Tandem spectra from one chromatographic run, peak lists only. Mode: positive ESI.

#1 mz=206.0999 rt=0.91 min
105.0326 ... 38
118.0643 ... 85
130.0636 ... 27
132.0793 ... 63
142.0637 ... 27
143.0712 ... 42
144.0811 ... 85
146.0599 ... 283
147.0638 ... 28
159.0911 ... 53
170.0590 ... 60
188.0704 ... 999
189.0735 ... 118
190.0748 ... 22

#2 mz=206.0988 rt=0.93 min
105.0330 ... 22
117.0578 ... 26
118.0654 ... 89
132.0796 ... 29
143.0697 ... 29
144.0785 ... 46
146.0592 ... 247
159.0919 ... 51
170.0601 ... 41
188.0695 ... 999
189.0719 ... 129

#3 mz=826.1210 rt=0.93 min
188.0717 ... 70
203.0412 ... 43
205.0986 ... 187
206.1000 ... 41
330.9099 ... 37
405.2549 ... 33
413.9719 ... 53
482.7193 ... 35
540.0152 ... 56
622.0293 ... 999
623.0301 ... 151
624.0389 ... 36
747.0001 ... 38
750.8785 ... 33

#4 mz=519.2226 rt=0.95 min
146.0435 ... 96
146.0597 ... 96
159.0933 ... 147
164.9267 ... 88
170.0695 ... 125
184.9720 ... 85
188.0716 ... 611
205.0977 ... 999
206.1003 ... 127
275.8847 ... 91
338.0969 ... 113
358.8069 ... 96
365.1485 ... 113
487.5329 ... 88

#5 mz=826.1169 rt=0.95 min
146.0603 ... 135
159.0856 ... 52
188.0680 ... 149
189.0796 ... 61
203.0522 ... 98
205.0968 ... 243
391.0828 ... 48
393.9879 ... 43
540.0040 ... 61
558.0191 ... 48
582.4851 ... 45
622.0284 ... 999
623.0328 ... 163
655.2258 ... 42

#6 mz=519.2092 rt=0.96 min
144.0808 ... 102
146.0594 ... 264
167.9952 ... 109
170.0578 ... 105
188.0715 ... 999
189.0718 ... 185
205.0970 ... 488
206.0810 ... 89
285.0847 ... 139
307.9854 ... 105
337.1013 ... 218
349.0221 ... 92
407.0260 ... 89
487.5413 ... 224

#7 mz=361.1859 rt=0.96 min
105.0319 ... 193
106.0358 ... 84
149.0608 ... 44
160.9854 ... 32
161.9937 ... 32
163.0750 ... 999
164.0774 ... 61
174.9869 ... 26
226.0514 ... 30
235.9850 ... 35
246.9697 ... 36
286.1423 ... 47
314.8513 ... 31
359.0084 ... 38

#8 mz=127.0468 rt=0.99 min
84.9498 ... 320
84.9623 ... 471
98.9994 ... 358
102.9710 ... 999
104.9750 ... 509
108.0379 ... 414
117.0259 ... 641

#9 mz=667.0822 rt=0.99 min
136.0614 ... 55
269.9364 ... 43
283.9494 ... 41
337.1099 ... 113
350.7728 ... 43
351.9636 ... 43
368.9766 ... 39
393.9740 ... 56
414.9883 ... 39
439.0678 ... 41
477.9843 ... 50
507.2082 ... 61
622.0262 ... 999
623.0338 ... 191

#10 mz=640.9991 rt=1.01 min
149.0580 ... 489
170.9644 ... 308
251.1146 ... 287
279.1091 ... 351
315.0974 ... 298
327.0520 ... 393
332.0890 ... 287
408.3310 ... 308
422.9740 ... 287
458.6909 ... 319
516.1452 ... 361
559.2399 ... 287
602.0131 ... 786
640.9999 ... 999

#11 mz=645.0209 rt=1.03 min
149.0570 ... 999
183.0672 ... 191
240.9683 ... 242
306.6739 ... 172
315.1204 ... 528
334.0889 ... 254
337.0403 ... 204
337.1031 ... 732
383.9624 ... 184
387.9814 ... 210
417.0937 ... 204
473.7454 ... 184
497.7952 ... 197
603.9982 ... 178

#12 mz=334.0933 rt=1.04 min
105.0316 ... 43
149.0590 ... 999
150.0624 ... 168
315.1252 ... 24
334.0952 ... 79

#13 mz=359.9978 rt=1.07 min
105.0322 ... 106
134.0395 ... 34
149.0752 ... 59
163.0754 ... 999
164.0810 ... 110
269.0197 ... 43
270.0820 ... 37
293.1649 ... 44
293.7989 ... 41
297.9922 ... 37
333.9285 ... 44
339.1999 ... 37
341.9335 ... 39
349.0800 ... 39

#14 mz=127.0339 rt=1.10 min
84.0463 ... 252
84.9584 ... 999
102.9698 ... 182
116.9658 ... 222
120.9783 ... 303

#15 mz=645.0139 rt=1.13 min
149.0572 ... 999
150.0506 ... 164
315.1232 ... 201
328.0783 ... 141
330.0324 ... 137
337.1040 ... 383
373.1160 ... 155
396.9480 ... 137
402.8683 ... 137
440.0018 ... 137
451.0302 ... 169
455.9721 ... 132
484.1183 ... 210
645.0224 ... 502

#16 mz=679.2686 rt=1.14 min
337.1039 ... 407
338.1051 ... 128
365.1342 ... 999
366.1412 ... 141
367.0495 ... 23
367.1465 ... 27
622.0245 ... 41

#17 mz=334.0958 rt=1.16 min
105.0337 ... 83
149.0589 ... 999
150.0629 ... 150
188.1278 ... 21
215.0191 ... 23
334.0971 ... 44

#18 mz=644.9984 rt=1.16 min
149.0589 ... 999
215.0827 ... 271
247.0001 ... 225
296.0080 ... 294
306.9738 ... 248
331.9927 ... 248
335.1040 ... 248
337.1058 ... 573
396.0088 ... 271
440.9233 ... 217
449.3229 ... 217
450.9529 ... 225
517.9741 ... 217
563.0689 ... 248

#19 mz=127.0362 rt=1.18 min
84.0551 ... 36
84.9596 ... 296
85.0303 ... 39
102.9680 ... 101
108.0382 ... 33
110.8771 ... 61
127.0390 ... 999

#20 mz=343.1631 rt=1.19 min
105.0343 ... 462
106.0363 ... 83
121.0650 ... 39
153.0907 ... 33
163.0084 ... 31
163.0737 ... 999
164.0787 ... 146
165.0808 ... 54
173.0899 ... 31
176.8993 ... 37
238.0491 ... 71
277.0927 ... 31
333.1098 ... 33
341.2641 ... 37

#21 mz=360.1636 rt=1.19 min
105.0319 ... 202
106.0346 ... 84
123.9593 ... 76
149.0553 ... 120
151.1007 ... 55
163.0751 ... 999
164.0782 ... 158
183.1367 ... 45
186.9940 ... 45
243.7338 ... 44
258.1111 ... 55
332.2187 ... 51
344.1462 ... 45
358.0816 ... 40

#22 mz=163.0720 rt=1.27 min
97.9926 ... 69
105.0331 ... 999
118.9374 ... 53
122.0207 ... 63
122.9700 ... 79
123.0789 ... 53
137.0219 ... 103
137.0569 ... 162
139.0323 ... 79
140.0204 ... 106
163.0749 ... 675

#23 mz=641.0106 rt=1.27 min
228.0569 ... 443
272.8978 ... 354
273.0305 ... 329
282.0870 ... 379
296.0880 ... 329
337.1065 ... 936
343.0513 ... 417
403.1217 ... 329
409.4696 ... 443
478.9688 ... 417
496.9380 ... 455
579.9736 ... 329
602.0318 ... 480
641.0083 ... 999

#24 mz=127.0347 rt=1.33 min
84.9597 ... 322
102.9733 ... 123
109.0276 ... 72
109.0909 ... 56
120.9740 ... 42
127.0385 ... 999

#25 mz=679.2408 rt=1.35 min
243.1012 ... 50
246.0394 ... 21
334.8599 ... 25
337.1061 ... 525
338.1058 ... 69
339.1095 ... 38
363.1813 ... 35
365.0517 ... 21
365.1355 ... 999
366.1389 ... 260
367.1378 ... 90
426.7952 ... 21
622.0123 ... 24

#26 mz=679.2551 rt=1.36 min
307.0479 ... 33
333.0511 ... 21
337.1033 ... 562
338.1088 ... 110
355.0296 ... 21
355.1894 ... 43
358.1849 ... 26
365.1354 ... 999
366.0950 ... 28
366.1395 ... 195
366.1744 ... 50
395.0120 ... 31
487.4660 ... 23
586.5223 ... 33

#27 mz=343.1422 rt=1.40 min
105.0327 ... 179
140.0673 ... 35
145.0654 ... 23
149.0615 ... 32
151.0699 ... 30
163.0754 ... 999
164.0784 ... 141
165.0748 ... 37
203.0556 ... 23
215.0212 ... 23
244.9685 ... 24
309.1956 ... 32
313.0525 ... 25
343.1387 ... 25

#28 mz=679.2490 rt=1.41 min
337.0519 ... 34
337.1023 ... 527
338.1071 ... 54
347.0875 ... 24
364.0152 ... 21
365.1360 ... 999
366.1405 ... 218
367.1473 ... 50
584.1434 ... 24

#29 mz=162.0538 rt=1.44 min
105.0318 ... 178
109.0241 ... 101
116.0448 ... 63
116.9489 ... 63
119.0462 ... 60
134.0608 ... 266
139.9817 ... 82
144.0426 ... 159
149.9803 ... 51
162.0530 ... 999

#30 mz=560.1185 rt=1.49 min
149.0578 ... 205
172.0086 ... 179
177.0156 ... 158
178.9986 ... 189
220.0335 ... 168
238.0185 ... 168
264.0148 ... 279
282.0273 ... 999
297.0218 ... 168
300.0426 ... 247
337.1037 ... 358
338.1163 ... 300
389.0885 ... 163
545.0404 ... 173

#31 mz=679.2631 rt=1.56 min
74.9054 ... 26
124.8855 ... 22
337.0611 ... 33
337.1040 ... 514
338.1090 ... 134
339.1126 ... 33
363.2373 ... 25
364.9050 ... 36
365.1345 ... 999
366.1387 ... 291
367.1344 ... 38
475.0476 ... 33
511.9405 ... 32
622.0465 ... 27

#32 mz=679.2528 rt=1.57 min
329.9613 ... 26
337.1047 ... 467
338.0062 ... 21
338.1083 ... 89
339.1151 ... 43
365.1349 ... 999
366.1362 ... 212
395.1035 ... 22
622.0236 ... 22

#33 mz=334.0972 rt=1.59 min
149.0594 ... 999
150.0641 ... 132
256.0485 ... 26
282.0279 ... 23

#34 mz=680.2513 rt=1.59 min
204.9882 ... 26
256.9445 ... 27
316.7035 ... 28
331.9522 ... 27
337.1042 ... 642
337.9832 ... 28
338.1055 ... 81
363.9612 ... 27
365.1354 ... 999
366.1367 ... 239
367.1516 ... 61
416.0280 ... 37
432.9253 ... 25
578.5026 ... 35

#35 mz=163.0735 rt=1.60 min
84.0506 ... 66
95.0501 ... 75
105.0164 ... 98
105.0325 ... 705
106.0350 ... 66
116.0483 ... 58
139.0268 ... 63
139.9785 ... 58
140.0613 ... 69
146.0602 ... 104
148.0333 ... 86
149.0585 ... 72
151.0338 ... 101
163.0741 ... 999

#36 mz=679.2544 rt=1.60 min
76.0006 ... 27
316.1409 ... 20
337.1019 ... 500
338.1026 ... 54
365.0845 ... 35
365.1361 ... 999
366.1382 ... 135
367.1360 ... 29
377.0165 ... 24

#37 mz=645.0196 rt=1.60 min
149.0579 ... 672
267.9505 ... 236
283.0586 ... 273
315.1256 ... 554
332.1401 ... 318
334.0970 ... 999
337.1049 ... 754
355.2011 ... 254
375.0664 ... 327
514.9796 ... 282
614.1279 ... 291
619.3369 ... 263
642.0099 ... 518
645.0172 ... 981

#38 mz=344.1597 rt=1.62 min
89.0587 ... 34
105.0338 ... 386
106.0381 ... 57
153.0924 ... 29
163.0468 ... 31
163.0768 ... 999
164.0784 ... 170
175.0077 ... 30
191.0338 ... 30
227.0429 ... 45
248.0188 ... 29
305.1618 ... 34
312.3098 ... 29
325.2643 ... 29

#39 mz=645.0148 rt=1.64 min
149.0585 ... 867
209.9548 ... 173
258.1215 ... 215
282.0860 ... 215
283.0267 ... 166
290.0883 ... 173
337.1030 ... 944
379.9657 ... 187
567.7230 ... 173
579.8941 ... 194
614.9095 ... 215
622.0294 ... 222
643.5004 ... 173
645.0186 ... 999

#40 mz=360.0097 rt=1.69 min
105.0328 ... 579
149.0562 ... 91
163.0742 ... 999
164.0824 ... 204
198.1054 ... 63
247.9366 ... 69
278.0988 ... 100
285.0469 ... 69
285.1443 ... 66
300.9882 ... 100
327.2395 ... 60
331.1779 ... 125
338.8644 ... 66
349.0464 ... 113

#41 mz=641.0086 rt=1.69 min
157.1001 ... 740
270.9228 ... 480
272.9338 ... 599
282.0804 ... 859
284.0360 ... 480
299.0798 ... 560
317.9960 ... 999
366.1346 ... 540
407.0654 ... 659
520.0606 ... 580
533.3708 ... 580
581.0057 ... 560
588.1111 ... 560
615.6954 ... 520

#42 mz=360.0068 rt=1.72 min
105.0337 ... 231
153.0150 ... 40
158.9300 ... 47
162.8343 ... 46
163.0749 ... 999
164.0485 ... 36
164.0788 ... 302
175.0246 ... 46
209.0674 ... 38
215.0147 ... 41
270.0858 ... 36
301.0629 ... 35
323.0271 ... 41
324.1906 ... 40

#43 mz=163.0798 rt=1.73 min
80.9467 ... 38
84.9607 ... 61
105.0337 ... 359
109.0226 ... 61
110.9822 ... 71
113.9627 ... 83
121.0688 ... 68
135.0894 ... 45
139.9802 ... 54
140.0591 ... 80
149.0123 ... 87
163.0762 ... 999

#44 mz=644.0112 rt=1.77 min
149.0600 ... 78
195.0976 ... 44
197.0063 ... 45
285.1169 ... 45
315.1261 ... 53
337.1086 ... 48
392.0968 ... 47
395.0192 ... 44
396.9518 ... 45
454.6969 ... 56
470.6519 ... 50
602.0253 ... 80
640.9912 ... 128
644.0114 ... 999

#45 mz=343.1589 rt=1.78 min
105.0342 ... 271
106.0359 ... 87
132.1070 ... 46
149.0605 ... 29
156.0583 ... 34
163.0755 ... 999
164.0800 ... 133
190.9686 ... 28
210.9268 ... 38
265.0500 ... 41
295.0051 ... 29
297.1047 ... 33
309.9065 ... 34
324.9648 ... 35

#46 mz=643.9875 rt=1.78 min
149.0565 ... 999
165.9447 ... 252
177.0220 ... 252
286.9311 ... 374
334.1017 ... 669
435.9780 ... 391
445.8201 ... 243
475.0994 ... 252
485.0368 ... 252
602.0153 ... 964
603.0258 ... 356
622.0167 ... 287
641.0003 ... 713
641.5084 ... 530

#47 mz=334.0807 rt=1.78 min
105.0327 ... 121
149.0591 ... 999
150.0631 ... 138

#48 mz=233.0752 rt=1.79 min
99.9907 ... 68
104.0667 ... 68
105.0352 ... 302
110.0670 ... 77
123.0410 ... 83
163.0749 ... 102
176.1076 ... 85
194.9933 ... 51
205.0100 ... 168
209.0614 ... 131
218.0675 ... 54
223.9413 ... 91
229.9494 ... 71
233.0772 ... 999

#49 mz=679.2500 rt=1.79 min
337.1063 ... 476
338.1064 ... 122
365.0420 ... 21
365.1364 ... 999
366.0628 ... 28
366.1377 ... 238
367.1437 ... 38
622.0215 ... 21

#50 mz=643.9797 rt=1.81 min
149.0594 ... 424
250.0154 ... 202
337.1068 ... 531
370.3077 ... 202
448.6552 ... 601
455.0534 ... 183
456.0583 ... 221
540.9658 ... 190
544.0789 ... 297
602.0302 ... 645
641.0073 ... 999
641.2583 ... 196
641.4980 ... 430
642.0040 ... 272

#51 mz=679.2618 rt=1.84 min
111.9611 ... 21
249.1189 ... 21
317.0779 ... 22
337.1020 ... 344
338.1084 ... 60
352.9642 ... 25
365.1354 ... 999
366.0942 ... 29
366.1419 ... 203
367.1350 ... 32
395.9681 ... 21
622.0270 ... 26

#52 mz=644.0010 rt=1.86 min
148.9687 ... 36
149.0600 ... 69
315.1204 ... 60
332.1434 ... 56
337.1074 ... 41
338.1073 ... 35
346.7888 ... 29
348.9604 ... 29
375.7207 ... 37
380.2476 ... 33
455.9958 ... 35
602.0420 ... 53
641.0021 ... 198
644.0082 ... 999

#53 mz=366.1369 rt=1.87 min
118.9415 ... 89
127.0406 ... 97
137.1366 ... 81
147.1205 ... 109
163.0258 ... 101
174.0369 ... 97
180.0136 ... 89
195.1193 ... 97
234.9566 ... 93
338.1204 ... 85
343.0119 ... 121
346.9152 ... 101
356.0593 ... 109
366.1391 ... 999

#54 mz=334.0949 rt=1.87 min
105.0303 ... 75
149.0586 ... 999
150.0630 ... 131
334.0963 ... 66

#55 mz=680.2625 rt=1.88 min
337.1062 ... 416
338.1070 ... 80
365.0870 ... 33
365.1349 ... 999
366.0977 ... 29
366.1384 ... 214
367.1458 ... 31
622.0526 ... 37

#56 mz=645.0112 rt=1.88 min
149.0589 ... 999
150.0636 ... 276
270.1667 ... 283
321.9082 ... 220
328.0940 ... 201
334.0734 ... 302
337.1036 ... 415
380.0090 ... 258
537.8602 ... 251
538.9958 ... 201
622.2408 ... 232
639.3166 ... 207
641.5182 ... 214
645.0098 ... 836

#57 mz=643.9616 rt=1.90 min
149.0572 ... 999
228.0285 ... 428
254.0110 ... 344
326.9904 ... 403
335.1006 ... 260
337.1049 ... 562
342.9677 ... 327
458.0493 ... 269
555.2754 ... 336
577.7675 ... 260
601.9096 ... 277
602.0200 ... 932
641.0020 ... 789
642.0164 ... 428

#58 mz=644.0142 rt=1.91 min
149.0596 ... 181
282.0411 ... 70
289.0981 ... 61
316.9600 ... 82
328.1206 ... 66
389.0427 ... 70
424.8567 ... 70
493.2337 ... 63
519.9654 ... 63
602.0179 ... 162
621.9908 ... 66
641.0120 ... 98
641.5109 ... 295
644.0177 ... 999

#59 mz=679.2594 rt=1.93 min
213.0758 ... 27
285.0650 ... 28
337.1036 ... 618
338.1059 ... 105
365.1358 ... 999
365.3034 ... 26
366.1376 ... 292
367.1432 ... 34
424.9200 ... 27
511.5681 ... 24
537.1185 ... 25
578.0051 ... 32
620.9465 ... 25
622.0254 ... 38

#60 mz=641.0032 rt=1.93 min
217.0157 ... 235
226.1070 ... 207
232.9405 ... 257
248.9258 ... 158
262.9784 ... 257
310.9440 ... 186
409.9527 ... 240
435.9645 ... 191
546.9389 ... 158
562.0023 ... 175
582.0190 ... 169
602.0237 ... 737
617.9623 ... 158
641.0010 ... 999

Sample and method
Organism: Homo sapiens
Mass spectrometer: impact
Extract: ethanol-water (9:1)
Material: feces
Time: day 12
Clinical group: healthy
Method: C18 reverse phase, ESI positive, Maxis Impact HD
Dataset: Malawi Legume Study
